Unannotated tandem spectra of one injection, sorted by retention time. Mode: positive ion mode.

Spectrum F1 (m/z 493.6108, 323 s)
100.1145 3
102.1288 25
103.0853 4
103.1313 10
165.0911 7
363.1724 3
364.1741 4
412.3488 3
420.2427 4
429.3756 11
430.3788 100
445.3654 5
448.3502 9
476.3148 6

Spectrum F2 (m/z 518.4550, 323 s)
88.1138 20
100.1135 8
128.1146 2
419.3582 11
431.3506 21
518.4542 100

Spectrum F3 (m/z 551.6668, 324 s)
59.0632 22
88.1110 7
104.0754 11
133.0871 2
351.2737 3
369.2464 12
389.3033 3
469.3659 99
551.6688 100

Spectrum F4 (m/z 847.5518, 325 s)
219.1730 8
394.1989 8
552.3398 22
606.2702 8
612.3616 7
630.3137 11
686.3734 10
711.5347 10
760.5986 7
770.5128 36
787.4649 7
787.5281 100
788.5168 10
830.5325 64

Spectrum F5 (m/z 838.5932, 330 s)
184.0726 11
570.4516 2
570.4743 1
694.4478 6
752.5074 2
753.5237 32
755.5355 1
778.4988 1
780.5521 100
794.5049 1
820.6276 1

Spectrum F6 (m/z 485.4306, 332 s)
59.0626 29
102.1254 1
240.2318 2
258.2382 1
352.3495 1
436.3764 1
449.4366 1
450.4246 2
450.4460 2
467.2823 2
468.3382 1
468.4237 2
468.4466 1
485.4315 100

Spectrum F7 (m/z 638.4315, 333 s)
88.1130 28
223.0500 1
279.1120 1
335.1787 1
453.1224 2
509.1852 8
565.2441 7
621.3113 38
638.4352 100

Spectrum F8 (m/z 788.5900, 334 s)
184.0718 15
701.5627 1
728.2143 1
730.5365 100
788.5903 35

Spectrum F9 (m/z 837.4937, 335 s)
184.0738 3
430.3863 2
652.5373 12
693.4490 8
750.5573 3
750.5745 3
752.4943 6
752.5275 17
779.5157 3
779.5468 5
780.5565 2
793.5145 3
829.5586 2
837.5056 100

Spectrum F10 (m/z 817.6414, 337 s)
184.0728 14
217.1593 2
219.1729 3
576.2745 3
632.3364 2
688.4005 1
716.5618 3
730.5369 100
758.5502 3
758.5903 1
759.5582 19
778.5437 2
780.5375 1
782.5071 2

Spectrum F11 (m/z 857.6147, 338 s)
74.0970 2
184.0730 11
756.5547 100
757.5585 2
758.5565 2

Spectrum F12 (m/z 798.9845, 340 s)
149.0221 36
184.0735 90
279.1591 14
391.2846 100
613.5143 44
614.5306 35
615.4979 10
681.5261 15
719.4567 15
740.5710 15
769.0234 77
778.5403 64
794.5024 11
795.5266 16

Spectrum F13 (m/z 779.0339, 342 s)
146.9818 15
184.0726 8
465.2404 4
573.4863 23
574.4883 9
595.4692 92
596.4722 44
719.4614 100
720.4645 64
756.5461 9
779.0338 34

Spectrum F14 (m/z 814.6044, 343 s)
184.0731 12
631.4686 3
755.4601 3
756.5519 100
814.6005 26

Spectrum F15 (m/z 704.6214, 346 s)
86.0980 4
104.1079 1
125.0003 10
166.0629 2
184.0730 100
184.9649 2
185.0754 45
503.5009 2
627.4933 1
686.5674 19
702.3314 7

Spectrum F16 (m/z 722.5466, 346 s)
184.0721 2
280.2617 1
462.7975 1
502.4975 6
520.5081 7
521.5049 1
656.4291 1
682.4482 2
693.0117 6
693.5120 1
722.5485 100

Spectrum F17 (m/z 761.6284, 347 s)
184.0733 24
703.5733 100
761.6234 19

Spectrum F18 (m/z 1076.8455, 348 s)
542.4910 6
666.4847 19
667.4791 2
725.5533 100
726.5572 10
1076.8372 80

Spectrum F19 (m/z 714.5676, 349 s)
184.0731 36
502.5008 2
520.5092 2
542.4899 17
543.4941 1
573.4855 41
599.5004 2
666.4813 29
667.4880 2
703.5725 100
704.5778 7

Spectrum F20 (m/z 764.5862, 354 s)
184.0730 84
337.2738 7
526.3279 3
623.5005 75
706.5372 100

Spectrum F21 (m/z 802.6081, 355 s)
184.0727 18
219.1742 40
220.1779 18
597.4883 2
619.4692 25
743.4595 24
744.5540 100
785.5294 9

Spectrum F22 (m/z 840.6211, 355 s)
184.0728 11
627.5358 1
757.5658 1
782.5675 100
840.6180 32

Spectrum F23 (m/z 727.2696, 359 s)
522.5274 5
544.5027 52
586.4949 6
666.3607 2
668.4962 100

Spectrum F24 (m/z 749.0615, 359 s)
184.0781 8
475.8002 1
476.3037 4
528.5198 5
529.5262 4
544.5007 3
546.5304 4
547.5078 2
719.5251 9
729.5794 1
744.5538 4
746.6735 4
749.0641 100

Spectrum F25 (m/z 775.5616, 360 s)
184.0739 11
478.3332 2
522.5228 2
616.1758 2
640.2674 1
647.4261 1
684.4587 2
715.3100 1
716.4693 2
717.5812 22
748.5645 1
758.5916 1
770.5726 2
775.5566 100

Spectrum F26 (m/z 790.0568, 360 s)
184.0729 15
477.3212 1
478.3311 3
551.3312 1
604.5104 1
649.5284 4
692.4810 2
692.5010 2
732.5506 100
732.6802 1
751.5695 15
756.5250 4
756.5562 5
769.4760 2

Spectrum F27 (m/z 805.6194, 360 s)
146.9805 1
184.0733 40
600.5016 4
621.4803 2
622.4876 16
645.4928 2
732.5444 5
733.5563 1
745.4780 2
746.4798 22
769.4686 3
782.5704 13
787.6016 2
805.6191 100

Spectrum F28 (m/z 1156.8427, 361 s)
645.5166 12
727.5717 14
733.5515 9
751.5731 31
752.5784 16
753.5716 9
754.5146 20
754.5638 14
769.4891 14
807.6024 10
808.5782 19
828.5454 45
828.5867 13
1156.8262 100

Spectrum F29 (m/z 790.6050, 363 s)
184.0730 26
369.3510 2
604.5396 1
605.5400 5
649.5224 8
732.5510 100
756.5482 2
757.5527 1
758.5665 1

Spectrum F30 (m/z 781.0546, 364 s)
184.0741 22
478.3342 4
550.3279 6
597.4866 3
598.4945 3
623.5084 3
696.4662 3
722.4696 3
732.5549 13
733.5599 13
754.5338 11
755.5428 11
769.4773 2
781.0489 100

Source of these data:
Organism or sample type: Homo sapiens
Study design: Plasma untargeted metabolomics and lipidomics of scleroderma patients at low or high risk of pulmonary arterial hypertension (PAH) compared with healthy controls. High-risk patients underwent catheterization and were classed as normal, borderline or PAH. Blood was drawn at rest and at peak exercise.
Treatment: rest
Material: plasma
Clinical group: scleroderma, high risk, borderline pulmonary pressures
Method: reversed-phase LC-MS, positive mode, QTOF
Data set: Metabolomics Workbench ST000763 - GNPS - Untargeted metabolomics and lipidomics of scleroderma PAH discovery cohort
